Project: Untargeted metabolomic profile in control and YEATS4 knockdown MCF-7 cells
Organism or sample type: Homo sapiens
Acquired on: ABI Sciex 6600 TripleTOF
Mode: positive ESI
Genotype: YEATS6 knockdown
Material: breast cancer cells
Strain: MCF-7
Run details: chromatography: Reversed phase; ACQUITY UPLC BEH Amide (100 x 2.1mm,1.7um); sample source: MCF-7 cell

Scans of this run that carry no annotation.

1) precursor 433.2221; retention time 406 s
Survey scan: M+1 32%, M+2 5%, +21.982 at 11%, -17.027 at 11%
(433.225 m/z, 0.525) (287.152 m/z, 0.078) (269.137 m/z, 0.106) (227.076 m/z, 0.062) (175.123 m/z, 0.175)
(158.102 m/z, 0.062) (113.038 m/z, 0.062) (112.089 m/z, 0.062) (102.056 m/z, 0.062) (97.031 m/z, 1.000)

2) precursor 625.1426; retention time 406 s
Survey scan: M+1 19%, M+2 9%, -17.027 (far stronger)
(405.027 m/z, 0.065) (204.095 m/z, 1.000) (186.083 m/z, 0.176) (168.070 m/z, 0.076) (138.058 m/z, 0.074)
(97.031 m/z, 0.053)

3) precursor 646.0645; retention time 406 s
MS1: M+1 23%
(442.979 m/z, 0.191) (405.024 m/z, 0.041) (204.095 m/z, 1.000) (186.083 m/z, 0.170) (168.074 m/z, 0.049)
(138.060 m/z, 0.052)

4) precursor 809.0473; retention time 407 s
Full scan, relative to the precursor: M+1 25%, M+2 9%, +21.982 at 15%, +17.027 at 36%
(809.048 m/z, 0.318) (501.047 m/z, 0.053) (484.999 m/z, 0.271) (442.976 m/z, 0.096) (405.027 m/z, 1.000)
(325.053 m/z, 0.053) (307.039 m/z, 0.112) (292.997 m/z, 0.097) (274.986 m/z, 0.087) (97.031 m/z, 0.531)

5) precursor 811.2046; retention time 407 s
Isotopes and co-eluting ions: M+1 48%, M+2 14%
(407.185 m/z, 0.063) (405.030 m/z, 0.079) (204.093 m/z, 1.000) (186.078 m/z, 0.081) (168.070 m/z, 0.067)

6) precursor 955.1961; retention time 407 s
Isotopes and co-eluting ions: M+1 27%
(348.084 m/z, 1.000)

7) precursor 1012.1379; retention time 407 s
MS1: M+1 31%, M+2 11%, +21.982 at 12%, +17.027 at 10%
(809.048 m/z, 0.735) (608.116 m/z, 0.236) (348.087 m/z, 0.101) (204.095 m/z, 1.000) (186.083 m/z, 0.042)

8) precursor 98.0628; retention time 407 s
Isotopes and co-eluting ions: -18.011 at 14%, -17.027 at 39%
(81.053 m/z, 0.400) (59.063 m/z, 0.200) (57.047 m/z, 0.200) (54.039 m/z, 1.000) (53.039 m/z, 0.400)
(43.922 m/z, 0.171) (43.031 m/z, 0.200) (42.916 m/z, 0.171) (42.036 m/z, 0.600) (40.023 m/z, 0.400)

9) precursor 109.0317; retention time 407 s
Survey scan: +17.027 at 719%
(82.050 m/z, 0.500) (81.038 m/z, 1.000) (55.017 m/z, 0.500) (54.042 m/z, 1.000) (53.041 m/z, 1.000)
(51.972 m/z, 0.428) (51.025 m/z, 1.000) (44.967 m/z, 0.428) (42.933 m/z, 0.428) (40.998 m/z, 0.428)

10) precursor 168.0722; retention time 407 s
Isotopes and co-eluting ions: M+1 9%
(138.056 m/z, 0.143) (126.058 m/z, 0.069) (96.047 m/z, 1.000) (81.034 m/z, 0.055) (69.035 m/z, 0.061)
(43.018 m/z, 0.080)

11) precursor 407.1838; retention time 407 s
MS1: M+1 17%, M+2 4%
(204.094 m/z, 0.361) (186.083 m/z, 0.283) (168.072 m/z, 0.295) (144.073 m/z, 0.200) (138.060 m/z, 1.000)
(126.058 m/z, 0.583) (98.065 m/z, 0.090) (96.047 m/z, 0.047) (84.047 m/z, 0.119)

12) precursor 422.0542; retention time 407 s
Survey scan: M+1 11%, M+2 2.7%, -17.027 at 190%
(97.031 m/z, 1.000)

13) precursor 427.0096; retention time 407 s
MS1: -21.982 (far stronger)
(347.033 m/z, 0.131) (329.025 m/z, 0.103) (249.050 m/z, 0.112) (227.077 m/z, 0.074) (200.936 m/z, 0.374)
(137.062 m/z, 0.111) (136.066 m/z, 0.146) (113.039 m/z, 0.043) (97.031 m/z, 1.000)

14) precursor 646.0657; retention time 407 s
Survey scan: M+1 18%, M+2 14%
(646.059 m/z, 0.174) (534.030 m/z, 0.060) (460.994 m/z, 0.048) (442.976 m/z, 1.000) (312.928 m/z, 0.048)

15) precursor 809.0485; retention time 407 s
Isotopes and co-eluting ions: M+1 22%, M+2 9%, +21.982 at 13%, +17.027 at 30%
(809.051 m/z, 0.279) (501.040 m/z, 0.047) (484.989 m/z, 0.215) (442.976 m/z, 0.056) (405.029 m/z, 1.000)
(307.049 m/z, 0.151) (292.992 m/z, 0.099) (274.981 m/z, 0.119) (97.033 m/z, 0.368)

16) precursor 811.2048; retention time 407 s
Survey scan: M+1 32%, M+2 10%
(407.182 m/z, 0.083) (407.026 m/z, 0.044) (405.021 m/z, 0.078) (204.094 m/z, 1.000) (186.083 m/z, 0.132)
(168.072 m/z, 0.048)

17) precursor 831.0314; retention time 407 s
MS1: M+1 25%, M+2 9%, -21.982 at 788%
(831.024 m/z, 0.155) (427.013 m/z, 1.000) (407.182 m/z, 0.056) (204.090 m/z, 0.239)

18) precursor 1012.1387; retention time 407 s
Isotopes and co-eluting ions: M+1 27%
(809.051 m/z, 0.815) (608.119 m/z, 0.233) (405.027 m/z, 0.043) (204.094 m/z, 1.000)

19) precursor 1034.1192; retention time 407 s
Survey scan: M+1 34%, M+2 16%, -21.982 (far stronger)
(1012.129 m/z, 0.055) (831.024 m/z, 1.000) (809.043 m/z, 0.570) (630.088 m/z, 0.272) (608.119 m/z, 0.286)
(427.008 m/z, 0.308) (405.018 m/z, 0.044) (204.092 m/z, 0.650)

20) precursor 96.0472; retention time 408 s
(96.049 m/z, 1.000) (78.038 m/z, 0.333) (69.039 m/z, 0.667) (68.052 m/z, 0.667) (67.042 m/z, 0.667)
(66.018 m/z, 0.333) (51.024 m/z, 0.333) (43.962 m/z, 0.286) (42.036 m/z, 0.333) (41.039 m/z, 1.000)

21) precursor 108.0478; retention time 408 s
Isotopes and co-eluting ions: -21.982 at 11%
(96.043 m/z, 0.250) (93.060 m/z, 0.500) (81.044 m/z, 1.000) (80.050 m/z, 0.500) (78.046 m/z, 0.250)
(54.033 m/z, 0.250) (53.042 m/z, 0.500) (48.025 m/z, 0.214) (45.044 m/z, 0.214) (41.007 m/z, 0.214)

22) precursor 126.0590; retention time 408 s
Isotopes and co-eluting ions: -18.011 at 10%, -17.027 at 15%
(97.053 m/z, 0.346) (96.049 m/z, 1.000) (84.044 m/z, 0.691) (81.035 m/z, 0.346) (80.051 m/z, 0.691)
(70.069 m/z, 0.346) (68.049 m/z, 0.691) (54.037 m/z, 0.346) (53.042 m/z, 0.691) (41.039 m/z, 0.173)

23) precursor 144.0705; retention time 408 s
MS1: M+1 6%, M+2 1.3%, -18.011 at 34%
(99.046 m/z, 0.666) (81.036 m/z, 0.379) (80.051 m/z, 0.303) (72.047 m/z, 0.379) (70.067 m/z, 0.379)
(69.033 m/z, 1.000) (55.020 m/z, 0.791) (53.042 m/z, 0.379) (44.051 m/z, 0.303) (41.042 m/z, 0.303)

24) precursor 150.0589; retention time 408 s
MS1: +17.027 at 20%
(108.900 m/z, 0.333) (99.043 m/z, 0.667) (94.038 m/z, 0.333) (74.006 m/z, 0.333) (69.895 m/z, 0.333)
(69.038 m/z, 0.333) (66.043 m/z, 0.667) (61.013 m/z, 1.000) (56.050 m/z, 1.000) (42.008 m/z, 0.333)

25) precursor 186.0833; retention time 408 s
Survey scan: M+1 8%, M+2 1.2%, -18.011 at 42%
(144.072 m/z, 0.403) (138.058 m/z, 0.715) (126.058 m/z, 0.369) (109.030 m/z, 0.300) (98.061 m/z, 0.486)
(97.033 m/z, 0.221) (96.048 m/z, 1.000) (84.046 m/z, 0.243) (81.035 m/z, 0.303) (69.034 m/z, 0.236)

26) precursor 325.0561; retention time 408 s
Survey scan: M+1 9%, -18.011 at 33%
(144.070 m/z, 0.358) (138.058 m/z, 1.000) (126.058 m/z, 0.293) (109.032 m/z, 0.152) (98.063 m/z, 0.248)
(97.031 m/z, 0.927) (96.048 m/z, 0.710) (84.047 m/z, 0.380) (80.051 m/z, 0.134) (69.035 m/z, 0.150)

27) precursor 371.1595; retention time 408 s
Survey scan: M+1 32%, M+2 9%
(168.067 m/z, 0.250) (144.068 m/z, 0.334) (138.056 m/z, 1.000) (129.058 m/z, 0.417) (126.060 m/z, 0.250)
(120.973 m/z, 0.250) (111.048 m/z, 0.250) (101.065 m/z, 0.250) (97.029 m/z, 0.250) (84.046 m/z, 0.167)

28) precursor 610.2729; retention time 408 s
(206.099 m/z, 0.406) (205.099 m/z, 0.218) (204.094 m/z, 1.000) (188.084 m/z, 0.140) (187.085 m/z, 0.101)
(186.081 m/z, 0.457) (168.072 m/z, 0.283) (144.070 m/z, 0.098) (138.058 m/z, 0.188) (126.062 m/z, 0.097)

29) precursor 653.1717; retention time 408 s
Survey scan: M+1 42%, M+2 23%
(450.097 m/z, 0.116) (405.029 m/z, 0.155) (206.101 m/z, 0.194) (205.095 m/z, 0.155) (204.096 m/z, 1.000)
(187.085 m/z, 0.116) (186.083 m/z, 0.459) (144.073 m/z, 0.078) (138.060 m/z, 0.252) (126.060 m/z, 0.078)

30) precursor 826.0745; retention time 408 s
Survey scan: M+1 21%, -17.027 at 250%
(809.055 m/z, 1.000) (711.058 m/z, 0.043) (484.995 m/z, 0.269) (405.024 m/z, 0.827) (307.051 m/z, 0.061)
(97.029 m/z, 0.145)
